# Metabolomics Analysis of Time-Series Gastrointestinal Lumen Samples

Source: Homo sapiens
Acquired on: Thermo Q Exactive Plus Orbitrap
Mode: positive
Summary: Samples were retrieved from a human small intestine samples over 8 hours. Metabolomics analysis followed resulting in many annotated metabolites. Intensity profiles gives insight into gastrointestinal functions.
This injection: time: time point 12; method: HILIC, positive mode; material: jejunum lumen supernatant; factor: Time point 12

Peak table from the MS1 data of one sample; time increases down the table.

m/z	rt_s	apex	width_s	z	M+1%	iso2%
135.102	284	7.2e5	8	-	-	-
116.144	284	3.7e5	37	-	-	-
380.244	284	2.8e5	6	-	-	-
166.087	285	8.0e5	9	1	11	-
550.342	285	6.5e5	4	1	30	-
118.087	285	3.2e5	37	-	-	-
124.087	285	3.9e5	10	-	-	-
496.310	285	3.7e5	3	1	24	-
279.135	285	3.3e5	4	-	-	-
601.267	285	2.8e5	5	-	-	-
324.193	285	2.6e5	4	-	-	-
227.103	286	8.2e5	4	1	12	-
214.149	286	5.6e5	3	1	8	-
94.061	286	5.6e5	3	-	-	-
94.070	286	3.9e5	5	-	-	-
84.064	286	3.3e5	27	-	-	-
118.066	287	2.6e6	2	-	-	-
60.064	287	2.7e5	6	-	-	-
77.039	287	1.5e6	4	-	-	-
101.079	287	6.2e5	24	-	-	-
88.112	288	1.4e6	9	-	-	-
214.032	288	6.1e5	5	-	-	-
493.365	288	3.5e5	13	-	-	-
247.167	288	3.2e5	13	-	-	-
429.106	288	2.6e5	7	-	-	-
146.981	288	1.3e6	5	-	-	-
274.275	288	4.8e5	22	-	-	-
60.064	288	2.7e5	3	-	-	-
585.272	289	1.6e6	3	1	32	7
150.092	289	6.6e5	9	-	-	-
576.358	289	4.9e5	2	-	-	-
584.264	289	3.6e5	3	-	-	-
214.071	289	2.6e5	15	-	-	-
310.202	289	2.0e6	5	1	18	-
257.114	289	1.6e6	4	-	-	-
347.125	289	1.2e6	3	1	21	-
444.312	289	9.1e5	4	1	32	-
655.278	289	5.5e5	2	1	39	-
230.176	289	3.8e5	4	-	-	-
230.118	289	2.5e5	5	-	-	-
300.135	290	2.5e5	2	-	-	-
497.387	290	3.8e5	5	-	-	-
750.434	290	3.3e5	3	-	-	-
268.264	290	3.2e5	2	-	-	-
178.123	290	2.6e5	3	-	-	-
102.128	291	1.6e6	2	-	-	-
286.275	291	1.1e6	2	-	-	-
656.374	291	5.5e5	4	1	58	-
706.429	291	2.5e5	3	-	-	-
472.304	291	1.8e6	9	1	30	-
214.035	291	4.7e5	4	-	-	-
414.327	292	1.5e6	7	-	-	-
494.360	292	1.4e6	8	-	-	-
107.086	292	1.3e6	5	-	-	-
470.357	292	9.0e5	5	-	-	-
158.082	292	7.7e5	2	-	-	-
450.264	292	6.1e5	2	-	-	-
451.500	292	5.2e5	4	-	-	-
417.310	292	2.1e6	6	-	-	-
450.139	292	1.4e6	3	-	-	-
143.086	292	1.1e6	5	-	-	-
103.054	292	7.0e5	5	-	-	-
340.272	293	1.2e6	9	-	-	-
116.062	293	6.3e5	4	-	-	-
481.365	293	3.5e5	14	-	-	-
493.365	293	7.9e5	3	-	-	-
135.117	293	6.3e5	4	-	-	-
157.102	293	6.3e5	4	-	-	-
433.151	293	5.6e5	6	-	-	-
113.080	293	2.8e5	4	-	-	-
119.086	294	2.4e6	6	-	-	-
145.102	294	1.9e6	5	-	-	-
201.164	294	1.7e6	6	1	18	-
129.070	294	1.6e6	5	-	-	-
117.070	294	1.5e6	5	-	-	-
304.178	294	1.5e6	1	-	-	-
133.101	294	1.4e6	4	-	-	-
93.070	294	1.4e6	6	-	-	-
321.258	294	1.3e6	3	-	-	-
103.824	294	1.2e6	6	-	-	-
95.086	294	9.9e5	5	-	-	-
81.070	294	9.6e5	3	-	-	-
147.117	294	9.3e5	5	-	-	-
116.837	294	8.9e5	5	-	-	-
149.133	294	8.0e5	2	-	-	-
177.128	294	7.5e5	3	-	-	-
161.133	294	6.7e5	5	-	-	-
163.112	294	3.8e5	5	-	-	-
110.293	294	3.3e5	11	-	-	-
99.959	294	3.2e5	4	-	-	-
171.117	294	3.0e5	4	-	-	-
252.160	294	2.6e5	4	-	-	-
115.054	294	2.0e6	11	-	-	-
131.086	294	1.6e6	6	-	-	-
450.505	294	1.5e6	3	-	-	-
79.054	294	1.4e6	6	-	-	-
116.835	294	1.3e6	6	-	-	-
159.117	294	1.3e6	5	-	-	-
108.329	294	1.3e6	7	-	-	-
103.826	294	8.8e5	6	-	-	-
155.086	294	7.2e5	3	-	-	-
99.958	294	5.8e5	6	-	-	-
429.841	294	3.9e5	6	-	-	-
434.803	294	3.7e5	4	-	-	-
105.789	294	2.6e5	5	-	-	-
128.062	295	2.2e6	5	-	-	-
108.326	295	1.8e6	10	-	-	-
450.147	295	1.6e6	4	-	-	-
121.101	295	8.4e5	4	-	-	-
130.078	295	3.4e5	5	-	-	-
117.086	295	3.3e5	6	-	-	-
117.088	295	2.6e5	5	-	-	-
110.295	295	2.5e5	12	-	-	-
77.039	295	2.2e6	13	-	-	-
215.180	295	7.1e5	2	-	-	-
92.058	295	5.7e5	6	-	-	-
508.353	295	3.1e5	5	-	-	-
414.447	296	8.1e5	3	-	-	-
175.149	296	5.4e5	6	-	-	-
465.334	296	6.0e5	2	-	-	-
208.062	296	4.8e5	2	-	-	-
135.102	296	2.8e5	3	-	-	-
510.382	297	1.4e6	12	-	-	-
102.128	297	1.0e6	2	-	-	-
236.074	297	8.2e5	2	-	-	-
412.286	297	7.2e5	4	-	-	-
301.119	297	6.4e5	2	-	-	-
206.051	297	4.9e5	4	-	-	-
312.218	297	4.6e5	2	-	-	-
454.334	297	6.2e5	4	-	-	-
432.154	298	8.5e5	3	-	-	-
506.331	298	7.6e5	4	-	-	-
155.086	298	8.2e5	3	-	-	-
451.505	298	8.9e5	3	-	-	-
211.149	298	5.3e5	5	-	-	-
173.133	298	4.6e5	4	-	-	-
116.062	298	2.8e5	5	-	-	-
171.117	298	2.8e5	6	-	-	-
141.070	299	1.1e6	5	-	-	-
142.078	299	8.7e5	4	-	-	-
169.102	299	7.8e5	4	-	-	-
157.102	299	7.8e5	4	-	-	-
185.133	299	5.5e5	2	-	-	-
161.133	299	5.5e5	4	-	-	-
113.082	299	2.7e5	5	-	-	-
112.832	299	2.0e6	5	-	-	-
113.080	299	4.1e5	6	-	-	-
99.959	299	2.7e5	4	-	-	-
451.154	300	8.3e5	5	-	-	-
495.362	300	3.3e5	11	-	-	-
109.101	300	3.1e5	4	-	-	-
95.049	300	7.2e5	2	-	-	-
452.973	301	5.8e5	2	-	-	-
432.469	301	5.6e5	3	-	-	-
414.145	301	2.6e5	4	-	-	-
124.076	302	1.5e6	7	-	-	-
216.095	302	8.2e5	32	-	-	-
236.075	302	7.6e5	37	-	-	-
299.140	302	5.5e5	3	-	-	-
206.051	302	3.5e5	6	-	-	-
105.045	302	3.0e5	6	-	-	-
77.039	302	2.2e6	33	-	-	-
214.150	302	5.2e5	4	-	-	-
300.135	302	5.2e5	4	-	-	-
301.119	302	4.7e5	6	-	-	-
118.123	302	4.2e5	2	-	-	-
473.308	302	3.9e5	6	-	-	-
171.150	302	3.6e5	8	-	-	-
102.128	303	1.6e6	3	-	-	-
152.107	303	6.7e5	4	-	-	-
159.031	303	6.4e5	31	-	-	-
216.103	303	6.1e5	4	-	-	-
484.364	303	4.5e5	6	-	-	-
411.095	303	3.2e5	4	-	-	-
750.433	303	3.0e5	2	-	-	-
74.097	303	1.1e6	3	-	-	-
214.033	303	6.4e5	5	-	-	-
230.118	303	4.7e5	16	-	-	-
135.102	304	6.6e5	28	-	-	-
123.100	304	6.3e5	29	-	-	-
79.021	304	3.2e5	3	-	-	-
180.102	304	2.9e5	6	-	-	-
225.070	304	4.8e5	5	-	-	-
223.054	304	4.7e5	19	-	-	-
480.333	305	8.7e5	3	1	27	-
116.144	305	3.6e5	15	-	-	-
412.307	305	3.3e5	4	-	-	-
192.066	305	3.1e5	3	-	-	-
134.081	306	1.1e6	3	-	-	-
456.333	306	7.4e5	3	1	30	-
203.139	306	6.8e5	3	-	-	-
62.596	306	6.4e5	4	-	-	-
512.305	306	6.0e5	4	1	27	-
561.366	306	4.5e5	3	-	-	-
289.048	306	4.3e5	4	-	-	-
62.597	306	2.6e5	3	-	-	-
172.120	306	9.6e5	4	-	-	-
550.343	306	7.0e5	5	-	-	-
214.147	306	7.0e5	7	-	-	-
431.300	306	2.9e5	5	-	-	-
